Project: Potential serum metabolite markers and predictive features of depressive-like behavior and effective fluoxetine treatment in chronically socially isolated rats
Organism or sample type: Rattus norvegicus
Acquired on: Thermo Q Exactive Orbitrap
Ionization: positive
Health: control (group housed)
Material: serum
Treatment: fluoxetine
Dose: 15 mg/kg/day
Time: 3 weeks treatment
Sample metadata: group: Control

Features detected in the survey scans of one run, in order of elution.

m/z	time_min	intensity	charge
186.1849	6.56	8.3e4	-
195.0382	6.56	6.0e4	-
126.0660	6.56	5.5e4	-
223.0328	6.56	4.4e4	-
152.0257	6.56	4.1e4	-
107.0602	6.56	3.6e4	-
251.1847	6.56	3.3e4	-
208.0599	6.56	3.3e4	-
308.1847	6.56	3.1e4	-
300.2159	6.56	2.9e4	-
97.0394	6.56	2.8e4	-
447.3815	6.56	2.8e4	-
89.0424	6.56	2.7e4	-
186.9806	6.56	2.3e4	-
120.0805	6.62	8.9e5	1
195.0567	6.62	6.7e5	1
177.0462	6.62	4.0e5	1
64.0158	6.62	3.5e5	-
205.0411	6.62	3.4e5	-
105.0421	6.62	3.0e5	-
142.1224	6.62	2.8e5	-
312.1102	6.62	2.5e5	-
223.0515	6.62	2.3e5	-
151.0306	6.62	2.3e5	-
170.1171	6.62	1.9e5	-
122.0267	6.62	1.7e5	-
222.0674	6.62	1.5e5	-
129.1043	6.62	1.2e5	-
115.0541	6.62	1.2e5	-
207.0381	6.62	1.1e5	-
142.0775	6.62	1.1e5	-
351.0158	6.62	1.1e5	-
220.0812	6.62	1.0e5	-
435.3205	6.62	9.9e4	-
162.0757	6.62	9.5e4	-
83.0676	6.62	9.0e4	-
172.0964	6.62	8.5e4	-
236.0831	6.62	8.5e4	-
163.0305	6.62	8.1e4	-
531.3085	6.62	7.4e4	-
